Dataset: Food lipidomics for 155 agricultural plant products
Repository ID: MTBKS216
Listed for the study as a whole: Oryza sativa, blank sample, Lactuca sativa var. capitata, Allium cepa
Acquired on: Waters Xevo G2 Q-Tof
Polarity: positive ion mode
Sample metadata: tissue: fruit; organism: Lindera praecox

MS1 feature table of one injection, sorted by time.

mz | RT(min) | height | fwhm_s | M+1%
1505.101 | 3.91 | 9.3e2 | 12 | -
598.500 | 3.91 | 7.3e2 | 19 | -
221.191 | 3.91 | 5.4e2 | 19 | -
589.493 | 3.91 | 4.1e2 | 15 | -
1465.039 | 3.95 | 5.9e2 | 19 | -
710.474 | 3.98 | 1.1e3 | 15 | -
1437.013 | 3.98 | 1.0e3 | 21 | -
814.594 | 3.98 | 9.4e2 | 9 | -
762.513 | 3.98 | 3.4e2 | 15 | -
1498.063 | 4.02 | 1.2e3 | 23 | -
432.357 | 4.02 | 5.8e2 | 15 | -
184.075 | 4.02 | 5.5e2 | 11 | -
787.572 | 4.02 | 4.9e2 | 13 | -
1473.033 | 4.02 | 4.0e2 | 15 | -
1453.037 | 4.06 | 1.2e3 | 28 | -
1478.023 | 4.06 | 8.9e2 | 19 | -
1410.986 | 4.06 | 6.8e2 | 26 | 94
1477.050 | 4.06 | 6.0e2 | 21 | -
755.560 | 4.06 | 4.9e2 | 11 | -
1419.015 | 4.09 | 1.1e3 | 13 | -
1445.066 | 4.09 | 6.8e2 | 17 | -
170.130 | 4.09 | 5.6e2 | 19 | -
602.520 | 4.12 | 1.4e3 | 8 | -
1462.097 | 4.16 | 1.4e3 | 8 | -
1512.118 | 4.16 | 9.7e2 | 8 | -
711.482 | 4.16 | 5.2e2 | 8 | -
1417.012 | 4.19 | 7.3e2 | 13 | -
672.476 | 4.19 | 6.2e2 | 19 | -
1487.130 | 4.19 | 5.7e2 | 11 | -
1389.023 | 4.23 | 1.3e3 | 17 | 63
1497.094 | 4.23 | 9.3e2 | 13 | -
817.601 | 4.23 | 5.0e2 | 15 | -
740.530 | 4.26 | 7.9e2 | 13 | -
1544.143 | 4.26 | 7.8e2 | 11 | -
1473.083 | 4.26 | 4.6e2 | 11 | -
1487.072 | 4.30 | 9.4e2 | 9 | -
769.569 | 4.30 | 9.0e2 | 11 | -
1452.991 | 4.30 | 8.4e2 | 15 | -
710.485 | 4.30 | 7.7e2 | 9 | -
1447.060 | 4.30 | 5.6e2 | 23 | -
147.935 | 4.30 | 4.5e2 | 20 | -
1370.952 | 4.34 | 1.3e3 | 9 | -
1462.094 | 4.34 | 1.2e3 | 7 | -
784.474 | 4.34 | 1.2e3 | 15 | -
1345.951 | 4.34 | 1.0e3 | 9 | 68
1367.911 | 4.34 | 9.5e2 | 6 | -
710.460 | 4.34 | 7.2e2 | 9 | -
1395.968 | 4.34 | 7.1e2 | 20 | -
1488.123 | 4.34 | 6.9e2 | 11 | -
1393.947 | 4.34 | 6.5e2 | 11 | -
391.278 | 4.34 | 6.0e2 | 30 | -
598.482 | 4.34 | 4.5e2 | 13 | -
1422.061 | 4.34 | 4.4e2 | 17 | -
417.240 | 4.34 | 4.0e2 | 17 | -
703.517 | 4.37 | 8.6e2 | 13 | -
775.595 | 4.37 | 7.7e2 | 12 | -
513.433 | 4.37 | 4.4e2 | 15 | -
203.178 | 4.37 | 4.1e2 | 15 | -
700.497 | 4.41 | 6.6e2 | 35 | -
603.532 | 4.44 | 5.3e2 | 16 | -
702.509 | 4.44 | 4.6e2 | 14 | -
763.572 | 4.47 | 9.1e2 | 19 | -
589.479 | 4.47 | 6.9e2 | 6 | -
729.520 | 4.47 | 3.4e2 | 22 | -
906.514 | 4.51 | 9.4e2 | 12 | -
205.195 | 4.51 | 9.3e2 | 18 | -
427.374 | 4.51 | 4.7e2 | 19 | -
429.381 | 4.51 | 4.3e2 | 18 | -
589.500 | 4.51 | 2.9e2 | 18 | -
337.270 | 4.54 | 1.0e3 | 13 | -
1013.735 | 4.54 | 6.4e2 | 8 | -
647.541 | 4.57 | 1.1e3 | 14 | -
671.445 | 4.57 | 4.7e2 | 13 | -
335.262 | 4.60 | 5.6e2 | 18 | -
811.569 | 4.60 | 4.5e2 | 10 | -
459.383 | 4.60 | 4.2e2 | 12 | -
1457.036 | 4.60 | 3.9e2 | 12 | -
735.555 | 4.64 | 1.0e3 | 7 | -
149.023 | 4.64 | 6.2e2 | 21 | -
541.454 | 4.64 | 6.0e2 | 10 | -
171.148 | 4.64 | 4.7e2 | 25 | -
796.626 | 4.67 | 1.5e3 | 10 | -
577.523 | 4.67 | 7.4e2 | 13 | -
1367.922 | 4.67 | 3.2e2 | 14 | -
311.258 | 4.69 | 5.2e2 | 6 | -
149.928 | 4.69 | 5.2e2 | 10 | -
169.132 | 4.69 | 4.8e2 | 21 | -
789.586 | 4.69 | 4.2e2 | 17 | -
757.584 | 4.69 | 3.7e2 | 5 | -
780.561 | 4.71 | 1.4e3 | 13 | -
695.459 | 4.71 | 1.0e3 | 17 | -
702.498 | 4.71 | 3.0e2 | 19 | -
693.527 | 4.74 | 6.2e2 | 23 | -
645.512 | 4.74 | 4.3e2 | 17 | -
805.380 | 4.74 | 3.6e2 | 13 | -
689.493 | 4.76 | 9.9e2 | 11 | -
503.411 | 4.77 | 1.5e3 | 5 | -
678.564 | 4.77 | 7.9e2 | 13 | -
830.605 | 4.77 | 5.7e2 | 12 | 60
801.629 | 4.77 | 4.5e2 | 11 | -
